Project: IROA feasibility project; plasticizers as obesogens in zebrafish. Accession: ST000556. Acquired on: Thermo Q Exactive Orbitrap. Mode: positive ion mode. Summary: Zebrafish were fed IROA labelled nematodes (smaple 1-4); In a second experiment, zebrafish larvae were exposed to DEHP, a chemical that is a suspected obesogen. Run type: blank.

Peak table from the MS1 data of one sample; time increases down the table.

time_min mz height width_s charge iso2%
12.69 82.537 1.3e5 4 - -
12.69 82.022 6.6e4 22 - -
12.69 141.127 1.6e4 11 - -
12.70 89.507 7.7e4 3 - -
12.70 99.014 2.7e4 39 - -
12.71 195.137 1.9e4 5 - -
12.72 219.195 1.2e5 3 1 -
12.72 317.268 3.9e4 3 1 -
12.72 299.256 8.0e4 3 1 -
12.72 236.222 6.9e4 3 1 -
12.72 339.250 3.4e4 2 - -
12.72 241.178 2.6e4 3 - -
12.73 89.507 7.2e4 3 - -
12.73 268.227 1.8e4 3 - -
12.74 102.028 4.1e4 3 - -
12.74 290.209 2.0e4 3 - -
12.74 207.137 1.6e4 3 - -
12.74 200.237 3.8e4 3 - -
12.75 185.626 5.1e4 187 - -
12.75 244.226 3.8e4 3 - -
12.75 249.147 1.5e4 3 - -
12.77 82.537 1.1e5 1 - -
12.77 186.185 4.9e4 3 - -
12.77 196.591 1.0e5 2 2 -
12.77 225.148 7.7e4 3 1 -
12.77 187.585 4.6e4 2 - -
12.77 228.612 3.7e4 2 - -
12.77 374.164 3.6e4 3 - -
12.77 239.127 2.8e4 4 - -
12.77 200.109 2.5e4 2 2 -
12.77 314.163 2.1e4 1 - -
12.77 397.112 1.8e4 3 - -
12.77 195.174 1.6e4 4 - -
12.78 339.152 5.2e4 3 1 -
12.78 233.210 3.5e4 2 - -
12.78 221.117 3.2e4 3 - -
12.78 101.023 2.1e4 2 - -
12.78 84.058 2.0e4 11 - -
12.78 460.269 8.4e4 3 1 -
12.78 432.237 7.4e4 3 1 -
12.78 446.254 2.8e4 3 - -
12.78 119.086 2.1e4 5 - -
12.78 277.178 1.9e4 5 - -
12.78 473.262 1.6e4 3 - -
12.78 415.212 1.2e5 3 1 -
12.78 89.507 7.9e4 2 - -
12.78 453.166 6.1e4 3 1 -
12.78 241.215 2.3e4 4 - -
12.79 197.153 4.9e4 6 - -
12.79 339.250 6.4e4 3 1 -
12.79 334.294 4.8e4 3 1 -
12.79 219.138 4.5e4 3 2 -
12.79 263.236 2.2e4 3 - -
12.79 198.536 1.8e4 3 - -
12.79 265.178 1.7e4 4 - -
12.79 218.049 1.6e4 2 - -
12.80 171.138 1.3e5 3 1 -
12.80 197.537 1.2e5 2 2 -
12.80 153.127 6.4e4 3 - -
12.80 243.195 1.9e4 3 - -
12.80 332.119 1.1e5 3 1 14
12.80 224.063 2.6e4 2 - -
12.81 219.174 1.1e5 3 1 -
12.81 315.092 5.1e4 3 - -
12.81 353.049 3.8e4 3 1 -
12.81 235.132 2.6e4 5 - -
12.82 353.144 4.3e4 16 - -
12.82 261.181 1.6e4 2 - -
12.82 116.015 1.6e4 24 - -
12.83 89.507 7.6e4 3 - -
12.83 183.174 4.2e4 7 - -
12.84 299.185 1.9e4 3 - -
12.85 255.193 2.3e4 5 - -
12.86 79.018 1.3e5 2 - -
12.86 239.164 1.5e4 5 - -
12.87 457.203 1.8e4 3 - -
12.87 249.182 1.2e5 3 1 -
12.87 205.158 3.9e4 31 - -
12.88 244.226 3.7e4 3 - -
12.88 272.257 2.8e4 3 - -
12.88 82.537 1.2e5 10 - -
12.88 343.244 2.0e4 3 - -
12.88 244.154 1.8e4 2 - -
12.88 243.194 1.8e4 3 - -
12.89 227.128 1.1e5 3 1 -
12.89 200.201 1.1e5 3 1 -
12.89 227.164 8.6e4 3 1 -
12.89 338.289 4.6e4 3 1 -
12.89 102.028 4.1e4 12 - -
12.89 321.262 2.3e4 3 - -
12.89 187.148 2.0e4 20 - -
12.89 239.127 2.0e4 3 - -
12.89 249.109 9.7e4 3 - -
12.89 572.433 3.0e4 5 1 -
12.90 102.007 3.5e4 28 - -
12.90 572.439 2.9e4 5 1 -
12.91 288.289 6.0e4 3 1 -
12.91 206.598 1.6e4 2 - -
12.91 253.141 4.9e4 3 - -
12.91 73.532 3.2e4 34 - -
12.92 231.158 5.2e4 3 1 37
12.92 167.107 3.5e4 3 - -
12.92 267.194 1.6e4 4 - -
12.92 299.219 1.2e5 2 1 -
12.92 277.237 1.1e5 3 1 -
12.92 294.262 1.1e5 3 1 -
12.92 165.091 1.9e4 3 - -
12.93 401.288 3.3e4 4 1 -
12.93 528.408 6.2e4 6 1 -
12.93 245.150 3.6e4 21 1 -
12.94 379.303 2.5e4 3 - -
12.95 182.009 2.3e4 3 - -
12.96 185.153 7.8e4 7 1 -
12.97 265.178 9.7e4 3 1 -
12.97 263.236 6.1e4 3 1 -
12.97 198.624 2.6e4 2 - -
12.97 167.142 2.6e4 10 - -
12.97 396.242 2.4e4 2 - -
12.97 467.356 1.5e4 5 - -
12.97 334.294 1.3e5 3 1 -
12.97 223.169 5.2e4 34 1 -
12.97 207.630 2.0e4 3 - -
12.97 361.232 1.8e4 3 - -
12.97 234.161 1.6e4 2 - -
12.98 287.221 3.1e4 2 - -
12.98 244.263 2.5e4 3 - -
12.98 107.070 3.5e4 3 - -
12.99 484.382 1.1e5 6 1 8
12.99 250.238 7.8e4 3 1 -
12.99 357.261 5.4e4 4 1 -
12.99 656.492 4.7e4 5 1 -
12.99 84.058 2.7e4 7 - -
12.99 278.269 2.3e4 3 - -
12.99 215.163 5.7e4 3 1 -
12.99 127.111 4.1e4 4 - -
12.99 83.517 2.3e4 13 - -
12.99 337.162 1.8e4 2 - -
12.99 237.146 1.6e4 11 - -
13.00 241.107 8.7e4 2 1 -
13.00 200.201 3.8e4 3 - -
13.00 286.309 3.3e4 3 - -
13.00 89.507 6.5e4 2 - -
13.00 158.096 1.7e4 138 - -
13.01 233.190 1.1e5 3 1 -
13.02 227.200 7.0e4 3 1 -
13.02 89.506 6.9e4 1 - -
13.02 170.055 3.7e4 2 - -
13.03 102.055 2.2e4 3 - -
13.03 256.263 4.8e4 4 1 -
13.03 445.312 4.1e4 5 1 -
13.03 423.330 3.2e4 6 - -
13.03 383.166 1.6e4 2 - -
13.03 209.190 1.6e4 5 - -
13.04 82.537 1.0e5 8 - -
13.04 378.212 2.6e4 3 - -
13.04 370.244 2.3e4 156 - -
13.04 309.283 1.7e4 4 - -
13.04 79.018 1.2e5 3 - -
13.04 139.111 2.7e4 4 - -
13.04 177.127 1.8e4 2 - -
13.05 190.099 3.9e4 3 - -
13.05 316.284 2.7e4 4 - -
13.05 281.171 7.8e4 3 1 -
13.05 241.179 3.6e4 3 - -
13.05 203.127 2.6e4 3 - -
13.06 402.288 1.7e4 6 - -
13.07 102.028 2.8e4 7 - -
13.08 197.190 6.6e4 11 1 -
13.08 401.288 8.5e4 5 - -
13.08 379.303 5.3e4 9 1 -
13.08 457.203 3.4e4 3 1 -
13.08 302.232 1.9e4 20 - -
13.08 271.145 1.6e4 31 - -
13.09 79.018 1.2e5 3 - -
13.10 264.253 2.0e4 4 - -
13.10 413.090 1.6e4 5 - -
13.10 235.168 3.0e4 4 - -
13.10 91.504 2.1e4 10 - -
13.11 252.196 5.0e4 3 1 -
13.11 528.407 2.8e4 3 - -
13.11 315.252 2.4e4 3 - -
13.11 237.184 2.1e4 30 - -
13.12 82.537 9.5e4 31 - -
13.12 285.205 2.0e4 23 - -
13.12 257.210 1.6e4 3 - -
13.12 297.242 1.6e4 3 - -
13.12 357.261 1.2e5 6 1 -
13.12 200.201 2.6e4 3 - -
13.12 156.600 2.3e4 90 - -
13.12 277.178 2.0e4 10 - -
13.13 89.506 7.5e4 2 - -
13.13 141.091 5.6e4 3 - -
13.13 249.110 2.5e4 3 - -
13.13 227.127 1.6e4 3 - -
13.14 217.122 1.1e5 5 1 -
13.14 307.187 6.1e4 27 - -
13.14 255.232 3.3e4 5 - -
13.14 258.279 3.1e4 3 - -
13.15 214.253 1.1e5 4 1 -
13.15 208.098 3.1e4 3 - -
